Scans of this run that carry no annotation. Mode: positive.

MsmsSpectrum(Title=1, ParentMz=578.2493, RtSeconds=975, mzs=[267.8855, 293.9942, 322.0016, 437.3314, 488.2766, 518.3818, 520.4200, 560.2629, 560.9769], intensities=[4, 3, 58, 20, 12, 4, 5, 100, 6])

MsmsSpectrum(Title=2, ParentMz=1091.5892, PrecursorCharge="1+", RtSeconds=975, mzs=[104.1064, 184.0720, 185.0756, 312.2672, 382.8423, 496.3353, 497.3336, 595.3724, 596.3814, 781.8867], intensities=[22, 100, 14, 3, 3, 14, 4, 8, 5, 4])

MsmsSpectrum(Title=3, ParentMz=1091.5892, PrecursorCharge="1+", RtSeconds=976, mzs=[478.4514, 496.4263, 497.3545, 498.5592, 594.4570, 595.4370, 596.3679, 697.6050, 698.5693, 699.4320, 1025.7715, 1055.7014], intensities=[4, 30, 6, 5, 16, 30, 22, 6, 8, 8, 4, 100])

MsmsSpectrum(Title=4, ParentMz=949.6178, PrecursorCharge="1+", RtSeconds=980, mzs=[320.1823, 342.2928, 397.3529, 430.3419, 437.2027, 465.3596, 494.6045, 565.6074, 588.1826, 607.6953, 663.3403, 669.4017, 671.6532, 689.4071, 704.6707, 705.4640, 717.7244, 719.8815, 727.6521, 742.5391, 755.2517, 808.6171, 818.7853, 819.7589, 820.5591, 826.3413, 846.5297, 862.8462, 889.5428, 899.4952, 904.3965, 905.7948, 917.5778, 931.6066, 932.6636, 949.6245], intensities=[11, 8, 7, 8, 6, 15, 8, 6, 9, 10, 12, 8, 7, 12, 7, 7, 18, 13, 9, 9, 9, 13, 8, 9, 7, 7, 8, 12, 7, 17, 19, 22, 13, 100, 21, 52])

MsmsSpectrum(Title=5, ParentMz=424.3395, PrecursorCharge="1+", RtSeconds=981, mzs=[245.1604, 263.1708, 270.2490, 365.2734, 366.2974, 379.3176, 406.2403, 407.3137, 424.3376], intensities=[9, 15, 3, 100, 3, 6, 14, 12, 36])

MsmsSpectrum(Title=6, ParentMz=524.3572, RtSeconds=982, mzs=[183.9839, 184.9698, 185.9528, 339.2929, 478.3332, 479.2918, 496.3362, 505.3668, 506.3333, 507.3428], intensities=[100, 22, 13, 3, 8, 6, 6, 31, 58, 4])

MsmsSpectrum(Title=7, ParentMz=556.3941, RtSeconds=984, mzs=[367.3526, 371.3248, 415.2893, 433.3611, 465.5116, 475.3180, 493.4416, 496.4973, 497.3716, 498.3678, 500.3657, 511.3487, 513.8682, 521.3291, 538.3585, 539.4759, 548.3762], intensities=[3, 4, 51, 18, 3, 7, 39, 5, 23, 100, 4, 29, 5, 8, 31, 42, 3])

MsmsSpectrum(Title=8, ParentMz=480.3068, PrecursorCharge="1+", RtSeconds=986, mzs=[339.3299, 419.2831, 420.2994, 421.3030, 462.3467], intensities=[100, 4, 34, 17, 13])

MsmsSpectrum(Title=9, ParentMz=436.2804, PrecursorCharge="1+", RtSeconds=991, mzs=[282.2554, 391.2388, 392.1827, 393.2635, 418.2963, 419.3237], intensities=[7, 100, 3, 71, 16, 4])

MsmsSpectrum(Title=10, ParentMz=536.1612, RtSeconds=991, mzs=[104.1066, 147.0647, 149.0440, 167.0543, 184.0723, 221.0829, 223.0622, 239.0932, 281.0495, 299.0601, 320.9182, 326.9640, 341.0160, 344.9742, 359.0265, 415.0342, 417.8546, 476.8676, 503.1042], intensities=[6, 3, 47, 11, 3, 13, 10, 5, 77, 100, 4, 4, 11, 15, 15, 60, 12, 23, 8])

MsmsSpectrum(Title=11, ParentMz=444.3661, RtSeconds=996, mzs=[99.9990, 123.1441, 139.0361, 144.0553, 144.9780, 163.0801, 167.1719, 181.0839, 204.1342, 213.1343, 225.1450, 227.2076, 241.1331, 247.2780, 255.1666, 265.2102, 269.1323, 283.2596, 290.2744, 297.2439, 311.2426, 337.1742, 345.1803, 363.3726, 367.2595, 381.2394, 384.2757, 385.2741, 386.2646, 399.2809, 426.2357, 427.2552, 429.1432], intensities=[5, 3, 3, 4, 49, 4, 3, 5, 3, 6, 4, 4, 5, 17, 7, 30, 12, 24, 9, 9, 15, 3, 3, 8, 75, 31, 5, 100, 9, 42, 23, 16, 7])

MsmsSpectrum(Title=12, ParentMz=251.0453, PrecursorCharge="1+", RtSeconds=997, mzs=[81.0939, 111.0891, 117.0345, 121.1342, 123.1218, 133.0927, 135.0832, 137.0750, 151.1198, 153.0715, 155.0197, 167.1160, 175.0701, 187.0641, 191.0970, 193.0913, 205.2030, 209.1301, 215.1754, 216.2030, 223.0320, 233.1172, 234.1254], intensities=[4, 4, 17, 4, 7, 4, 6, 9, 7, 4, 4, 5, 29, 6, 6, 5, 6, 4, 12, 4, 6, 100, 4])

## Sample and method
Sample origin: Mus musculus
Instrument: LTQ Orbitrap Velos Pro
Method: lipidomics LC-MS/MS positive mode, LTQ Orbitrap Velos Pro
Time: 7 days
Material: lung
Study: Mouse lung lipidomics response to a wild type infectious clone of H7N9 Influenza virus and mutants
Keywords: omics, lipidomics, H7N9
